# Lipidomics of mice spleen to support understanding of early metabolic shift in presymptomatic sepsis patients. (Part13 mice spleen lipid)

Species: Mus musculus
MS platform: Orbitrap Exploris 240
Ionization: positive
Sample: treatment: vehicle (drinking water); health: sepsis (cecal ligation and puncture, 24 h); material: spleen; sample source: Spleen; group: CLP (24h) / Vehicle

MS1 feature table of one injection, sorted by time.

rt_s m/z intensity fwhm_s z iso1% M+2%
848 608.598 3.4e5 3 - - -
848 1038.346 3.1e5 3 1 79 -
848 1371.269 3.0e5 7 1 79 -
848 1157.182 2.9e5 5 1 65 -
848 854.699 2.8e5 5 - - -
848 740.640 2.3e5 6 - - -
848 1017.239 2.3e5 3 - - -
848 1212.278 2.1e5 4 - - -
848 630.580 2.0e5 5 - - -
848 566.570 1.9e5 12 - - -
848 565.354 1.8e5 3 - - -
849 820.664 1.8e6 3 1 42 14
849 1142.195 2.6e5 5 - - -
849 1155.183 2.3e5 5 - - -
849 918.695 2.2e5 4 1 85 -
849 1294.285 1.8e5 4 1 98 -
849 1206.231 1.2e6 3 1 57 -
849 690.603 9.0e5 4 1 49 -
849 770.258 4.9e5 3 1 74 -
849 711.532 3.4e5 3 1 48 -
849 1476.243 2.1e5 9 - - -
849 836.636 1.9e5 3 - - -
849 1143.177 1.8e5 3 - - -
850 1225.301 1.5e6 4 1 101 69
850 1224.303 1.0e6 8 - - -
850 695.560 7.1e5 3 1 43 -
850 1322.322 6.5e5 13 1 127 -
850 1272.257 4.7e5 6 - - -
850 1203.228 4.2e5 3 - - -
850 1480.241 2.5e5 11 - - -
850 1358.258 2.1e5 7 - - -
850 1328.311 1.8e5 11 - - -
850 1188.373 1.8e5 10 1 113 -
851 844.679 1.3e6 5 1 57 -
851 888.303 1.0e6 3 1 78 65
851 565.567 5.5e5 53 - - -
851 368.425 2.5e5 13 - - -
851 1268.343 2.1e5 5 - - -
851 841.716 2.9e5 3 - - -
852 1140.733 1.9e6 4 1 80 30
852 758.257 1.2e6 3 1 71 47
852 1067.644 9.7e5 3 1 85 -
852 1355.256 4.7e5 11 - - -
852 526.431 4.2e5 84 - - -
853 1335.392 2.1e6 4 - - -
853 1294.566 1.7e6 3 - - -
853 1294.164 1.6e6 3 1 112 -
853 1315.293 1.5e6 3 1 117 -
853 1297.201 1.3e6 3 - - -
853 1321.377 1.1e6 3 - - -
853 203.086 1.1e6 5 - - -
853 1297.525 1.0e6 3 - - -
853 1260.329 9.9e5 3 1 52 77
853 1283.366 7.7e5 10 - - -
853 355.070 6.6e5 3 - - -
853 818.663 5.0e5 5 1 68 -
853 624.236 4.6e5 32 - - -
853 323.847 4.1e5 3 - - -
853 1352.537 3.9e5 3 - - -
853 324.346 3.6e5 3 - - -
853 839.627 3.2e5 5 - - -
853 686.203 3.1e5 17 - - -
853 452.395 3.1e5 16 - - -
853 463.131 2.8e5 5 - - -
853 1280.365 1.1e6 8 - - -
853 299.062 8.2e5 3 - - -
853 359.028 6.5e5 4 - - -
853 634.613 5.5e5 5 - - -
853 656.595 5.3e5 4 - - -
853 323.596 4.1e5 3 - - -
853 242.121 4.0e5 5 - - -
853 324.096 4.0e5 3 - - -
853 285.010 4.0e5 3 - - -
853 432.280 3.6e5 32 - - -
853 1084.672 3.4e5 3 1 105 -
853 426.343 3.4e5 6 - - -
853 1310.383 3.4e5 3 - - -
853 781.580 3.3e5 12 - - -
853 614.484 3.0e5 12 - - -
853 570.458 2.8e5 421 - - -
853 540.447 2.6e5 20 - - -
854 837.681 1.5e6 5 1 60 -
854 603.532 9.3e5 3 - - -
854 870.695 5.6e5 7 1 66 -
854 476.306 2.7e5 24 - - -
854 1446.383 2.6e5 7 - - -
854 554.176 2.0e5 15 - - -
855 1200.070 1.3e6 3 1 89 50
855 1284.362 5.2e5 9 - - -
855 1356.318 4.7e5 2 1 96 -
855 1281.368 1.2e6 10 1 96 -
855 681.499 8.1e5 3 1 41 -
855 1162.345 4.5e5 3 - - -
855 1413.375 3.9e5 4 - - -
855 1150.309 2.7e5 3 - - -
855 1277.409 2.5e5 4 - - -
856 642.603 2.0e6 4 1 41 -
856 597.545 1.5e6 3 1 39 -
856 750.407 1.3e6 5 1 50 53
856 341.305 1.1e6 4 1 27 -
856 313.274 1.1e6 4 1 27 -
856 687.515 1.0e6 5 1 55 -
856 1232.040 9.9e5 3 1 76 38
856 670.634 6.9e5 4 1 47 -
856 1211.110 6.8e5 3 1 90 -
856 548.504 6.2e5 42 - - -
856 677.486 5.1e5 3 - - -
856 749.485 5.1e5 3 - - -
856 657.583 4.5e5 3 - - -
856 920.709 3.8e5 3 - - -
856 704.505 3.6e5 3 - - -
856 648.593 3.5e5 3 - - -
856 710.518 3.3e5 22 - - -
856 755.502 2.9e5 3 - - -
856 1285.276 2.6e5 6 - - -
856 537.535 2.3e5 3 - - -
856 625.237 2.1e5 11 - - -
856 628.551 1.8e5 6 - - -
857 1322.318 1.7e6 5 - - -
857 640.588 1.4e6 5 1 44 -
857 1326.321 1.0e6 6 - - -
857 1084.306 5.3e5 5 1 82 73
857 674.608 4.6e5 3 - - -
857 1242.081 3.8e5 4 1 87 -
857 1311.299 2.8e5 5 1 65 -
857 950.802 2.7e5 10 1 68 -
857 1447.255 2.1e5 9 - - -
857 894.696 1.2e6 5 1 63 28
857 645.544 9.3e5 5 1 46 -
857 778.589 6.8e5 8 1 58 -
857 679.564 2.7e5 3 - - -
857 1098.321 2.6e5 3 - - -
857 1273.254 2.5e5 6 - - -
857 1355.833 2.2e5 3 1 91 -
858 1112.339 1.0e6 4 1 102 -
858 661.517 4.4e5 4 - - -
858 1099.324 3.8e5 5 1 84 67
858 1158.290 3.6e5 9 1 78 86
858 1343.335 2.7e5 4 - - -
858 1286.272 2.6e5 6 - - -
858 566.570 2.4e5 16 - - -
858 1147.266 2.1e5 10 - - -
858 681.603 2.0e5 3 - - -
858 629.550 1.9e5 8 - - -
859 1142.384 1.6e6 4 1 111 102
859 721.596 1.6e6 4 1 53 -
859 1156.387 1.3e6 4 1 102 91
859 716.641 8.6e5 4 1 38 -
859 1155.381 8.4e5 4 - - -
859 1116.514 4.8e5 3 - - -
859 1141.366 3.6e5 3 - - -
859 666.603 2.6e5 7 - - -
859 671.558 2.5e5 7 - - -
859 667.606 1.9e5 5 - - -
860 1187.358 9.2e5 3 1 109 -
860 1186.359 7.2e5 3 - - -
860 772.623 4.6e5 3 - - -
860 800.655 2.7e5 3 - - -
860 950.285 2.3e5 3 - - -
860 744.593 1.2e6 4 1 61 19
860 749.548 7.1e5 4 - - -
860 1010.324 4.9e5 3 1 93 78
860 1145.274 4.4e5 7 - - -
860 765.521 3.5e5 3 1 48 -
860 786.640 2.6e5 3 - - -
860 1280.302 2.5e5 3 1 120 -
860 952.285 2.2e5 3 - - -
860 727.567 2.0e5 3 - - -
861 774.357 5.6e5 3 1 37 -
861 1283.304 2.4e5 3 - - -
862 784.666 2.1e5 11 1 55 -
862 1355.361 2.1e5 3 - - -
862 772.274 8.0e5 4 - - -
862 773.275 7.6e5 3 1 68 33
862 870.695 5.5e5 7 - - -
862 735.734 2.8e5 3 1 66 -
863 707.704 1.9e6 4 1 52 14
863 1318.232 9.9e5 3 1 98 46
863 693.689 5.4e5 4 1 57 -
863 749.749 2.7e5 4 1 55 -
863 738.597 2.4e5 3 - - -
863 732.582 1.9e5 4 - - -
864 656.583 4.0e5 8 1 51 -
864 706.683 3.5e5 4 - - -
864 892.244 1.3e6 4 1 87 93
864 695.703 1.3e6 4 1 49 15
864 604.603 1.1e6 4 1 51 12
864 794.687 4.4e5 5 - - -
864 850.655 4.0e5 5 1 57 51
864 660.569 3.9e5 4 - - -
864 1233.274 3.3e5 3 - - -
864 1176.211 3.2e5 3 1 88 -
864 1356.256 2.7e5 7 - - -
864 681.689 2.3e5 3 - - -
865 1354.255 2.5e5 15 - - -
865 1308.398 2.0e5 7 - - -
865 712.646 2.0e5 9 - - -
866 705.723 2.2e5 3 - - -
866 1206.293 2.0e6 5 1 103 -
866 906.260 1.6e6 4 1 85 72
